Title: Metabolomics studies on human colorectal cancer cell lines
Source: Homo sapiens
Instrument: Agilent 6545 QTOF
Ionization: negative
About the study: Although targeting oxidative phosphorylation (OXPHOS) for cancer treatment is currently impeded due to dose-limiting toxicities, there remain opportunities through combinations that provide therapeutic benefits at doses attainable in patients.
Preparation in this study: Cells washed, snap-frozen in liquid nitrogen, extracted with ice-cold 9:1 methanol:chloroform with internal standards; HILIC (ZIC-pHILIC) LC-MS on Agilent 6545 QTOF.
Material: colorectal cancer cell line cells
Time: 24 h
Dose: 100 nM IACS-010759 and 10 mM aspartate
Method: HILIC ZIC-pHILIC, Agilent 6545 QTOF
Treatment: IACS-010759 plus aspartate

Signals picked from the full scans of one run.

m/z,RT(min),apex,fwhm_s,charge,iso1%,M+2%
534.810,28.74,5.2e4,3,1,39,31
415.873,28.74,3.8e4,4,-,-,-
136.937,28.74,3.7e4,5,-,-,-
335.921,28.74,3.3e4,4,-,-,-
552.820,28.74,3.0e4,3,1,45,30
413.877,28.74,3.0e4,4,-,-,-
456.853,28.74,3.0e4,4,-,-,-
258.940,28.74,2.9e4,4,-,-,-
416.874,28.74,2.8e4,3,1,20,-
412.824,28.74,2.8e4,4,1,35,23
395.889,28.74,2.7e4,4,-,-,-
173.957,28.74,2.6e4,5,-,-,-
492.853,28.74,2.5e4,3,1,36,30
562.858,28.74,2.4e4,5,1,32,31
588.849,28.74,2.1e4,5,1,41,28
570.834,28.74,2.1e4,3,1,37,32
415.897,28.74,1.9e4,3,-,-,-
136.951,28.74,1.8e4,5,-,-,-
96.978,28.74,1.7e4,4,-,-,-
413.900,28.74,1.5e4,3,-,-,-
510.867,28.74,1.5e4,3,1,35,28
257.924,28.74,1.5e4,4,-,-,-
666.825,28.74,1.5e4,5,1,41,31
455.834,28.74,1.4e4,4,-,-,-
533.813,28.74,1.3e4,3,-,-,-
640.831,28.74,1.3e4,5,1,43,31
318.886,28.74,1.1e4,5,-,-,-
655.796,28.74,1.1e4,3,-,-,-
614.836,28.74,9.7e3,4,1,50,-
518.850,28.75,9.6e4,4,1,37,24
578.816,28.75,6.4e4,4,1,43,29
258.920,28.75,5.5e4,4,1,19,12
440.871,28.75,5.5e4,4,1,32,21
596.827,28.75,5.1e4,4,1,41,34
517.852,28.75,4.4e4,4,-,-,-
500.839,28.75,4.3e4,4,1,39,27
352.857,28.75,4.1e4,4,1,27,22
700.800,28.75,3.3e4,4,1,50,35
674.804,28.75,3.1e4,3,1,50,40
76.981,28.75,3.0e4,5,-,-,-
440.893,28.75,2.9e4,4,1,27,-
430.835,28.75,2.8e4,4,-,-,-
198.954,28.75,2.8e4,11,-,-,-
577.819,28.75,2.7e4,4,-,-,-
439.875,28.75,2.5e4,4,-,-,-
622.823,28.75,2.3e4,4,1,47,38
595.829,28.75,2.3e4,4,-,-,-
499.841,28.75,2.2e4,4,-,-,-
656.793,28.75,2.1e4,4,1,52,41
95.981,28.75,2.1e4,5,-,-,-
699.802,28.75,2.1e4,4,-,-,-
370.888,28.75,2.1e4,4,1,26,-
352.879,28.75,2.0e4,7,1,25,-
778.777,28.75,1.9e4,4,1,57,41
234.923,28.75,1.8e4,5,-,-,-
638.781,28.75,1.6e4,4,1,46,33
621.825,28.75,1.6e4,4,-,-,-
682.790,28.75,1.5e4,4,1,48,-
412.847,28.75,1.4e4,5,-,-,-
380.904,28.75,1.4e4,6,1,27,18
673.807,28.75,1.4e4,4,-,-,-
198.970,28.75,1.3e4,13,-,-,-
752.783,28.75,1.2e4,4,1,64,45
544.846,28.75,1.1e4,5,1,40,34
692.817,28.75,1.1e4,3,1,49,42
233.942,28.75,1.1e4,5,-,-,-
777.780,28.75,1.1e4,4,-,-,-
648.816,28.75,1.1e4,4,1,43,38
804.773,28.75,1.1e4,4,1,55,42
156.945,28.75,1.1e4,3,-,-,-
681.792,28.75,1.0e4,4,-,-,-
560.805,28.75,1.0e4,4,1,49,-
718.809,28.75,9.6e3,4,1,48,43
77.970,28.75,9.5e3,5,-,-,-
856.754,28.75,9.5e3,3,1,57,48
232.924,28.76,1.4e5,5,-,-,-
292.890,28.76,1.3e5,5,1,20,17
292.910,28.76,7.2e4,5,1,21,16
232.943,28.76,6.8e4,5,-,-,-
310.902,28.76,5.9e4,5,1,21,17
370.867,28.76,4.4e4,5,1,27,22
233.924,28.76,2.1e4,5,-,-,-
430.858,28.76,1.2e4,6,-,-,-
115.921,28.77,1.6e4,4,-,-,-
96.960,28.78,2.6e4,14,-,-,-
126.905,28.78,2.5e4,10,-,-,-
126.919,28.78,1.2e4,10,-,-,-
242.961,28.78,1.2e4,12,-,-,-
137.940,28.78,9.7e3,22,-,-,-
417.095,28.94,9.4e3,6,1,21,-
471.941,28.96,8.1e4,21,1,5,-
498.952,28.96,3.0e4,19,1,7,-
471.964,28.98,4.0e4,13,-,-,-
135.959,28.98,1.1e4,20,-,-,-
135.945,28.99,2.3e4,22,-,-,-
292.892,29.03,1.2e4,14,-,-,-
352.078,29.04,2.5e5,83,-,-,-
339.199,29.04,1.4e4,83,1,24,-
325.205,29.04,1.2e4,79,-,-,-
397.061,29.04,1.1e4,85,-,-,-
526.041,29.05,3.4e4,55,1,35,-
164.035,29.25,1.1e4,111,-,-,-
471.964,29.31,2.2e4,11,-,-,-
248.975,29.54,1.3e7,137,1,3,-
249.995,29.54,2.3e5,135,-,-,-
252.998,29.54,1.4e4,114,-,-,-
353.078,29.56,5.5e4,82,1,27,6
353.100,29.57,2.7e4,86,-,-,-
544.966,29.80,1.0e4,83,-,-,-
471.965,29.88,1.4e4,8,-,-,-
188.035,30.31,2.2e4,5,1,19,-
288.975,30.31,1.6e4,4,-,-,-
130.993,30.31,1.6e4,5,-,-,-
144.045,30.31,1.6e4,5,1,16,-
388.969,30.31,1.6e4,5,-,-,-
223.170,30.31,1.3e4,5,-,-,-
188.051,30.31,1.0e4,5,-,-,-
238.978,30.31,9.8e3,4,-,-,-
267.161,30.31,9.3e3,4,1,30,-
230.986,30.32,4.0e4,5,-,-,-
231.005,30.32,2.1e4,5,-,-,-
180.989,30.32,2.0e4,5,-,-,-
538.960,30.32,1.6e4,4,1,13,-
338.972,30.32,1.6e4,5,-,-,-
488.963,30.32,1.4e4,5,-,-,-
294.982,30.32,1.4e4,5,-,-,-
438.966,30.32,1.3e4,5,-,-,-
194.905,30.32,1.2e4,5,-,-,-
244.985,30.32,1.2e4,5,-,-,-
588.958,30.32,1.0e4,4,-,-,-
181.006,30.32,9.6e3,5,-,-,-
380.976,30.32,9.6e3,49,-,-,-
280.983,30.33,3.6e4,5,1,7,-
344.978,30.33,2.7e4,5,1,9,-
281.003,30.33,1.8e4,6,-,-,-
344.998,30.33,1.3e4,7,-,-,-
494.970,30.33,1.1e4,67,-,-,-
115.921,30.33,1.1e4,17,-,-,-
297.153,30.34,9.8e3,34,-,-,-
336.920,30.34,9.4e3,7,-,-,-
94.981,30.35,1.2e5,11,-,-,-
94.993,30.35,6.2e4,11,-,-,-
417.073,30.35,3.9e4,112,-,-,-
252.034,30.35,2.8e4,113,-,-,-
126.905,30.35,2.3e4,37,-,-,-
394.975,30.35,2.3e4,38,1,12,-
337.905,30.35,2.1e4,82,-,-,-
444.973,30.35,1.7e4,59,1,11,-
330.981,30.35,1.7e4,12,1,10,-
311.188,30.35,1.5e4,10,-,-,-
471.965,30.35,1.4e4,22,1,11,-
394.997,30.35,1.2e4,37,-,-,-
126.919,30.35,1.1e4,39,-,-,-
76.981,30.35,1.1e4,10,-,-,-
435.084,30.36,5.6e4,113,1,25,5
252.014,30.36,5.4e4,114,1,26,5
435.107,30.36,2.9e4,12,-,-,-
311.168,30.36,2.8e4,10,1,19,-
325.184,30.36,2.6e4,98,-,-,-
76.970,30.36,2.3e4,10,-,-,-
336.898,30.36,1.8e4,7,-,-,-
325.206,30.36,1.2e4,17,1,22,-
560.873,30.36,1.2e4,106,-,-,-
337.926,30.36,9.8e3,83,-,-,-
434.099,30.36,9.8e3,140,-,-,-
440.872,30.37,1.1e4,9,1,35,-
1170.975,30.37,9.7e3,134,1,20,-
190.014,30.38,1.2e4,129,1,18,-
283.264,30.38,1.1e4,91,-,-,-
418.076,30.38,9.3e3,118,-,-,-
255.232,30.40,1.1e4,72,-,-,-
1169.973,30.42,4.1e4,134,-,-,-
234.004,30.42,1.8e4,118,-,-,-
234.022,30.42,9.6e3,121,-,-,-
435.107,30.72,1.5e4,7,-,-,-
827.987,30.85,1.5e4,133,-,-,-
805.986,30.86,8.9e4,135,-,-,-
981.995,30.95,8.5e5,91,1,18,3
435.107,30.95,1.6e4,10,1,26,-
806.989,30.96,1.5e4,134,1,23,-
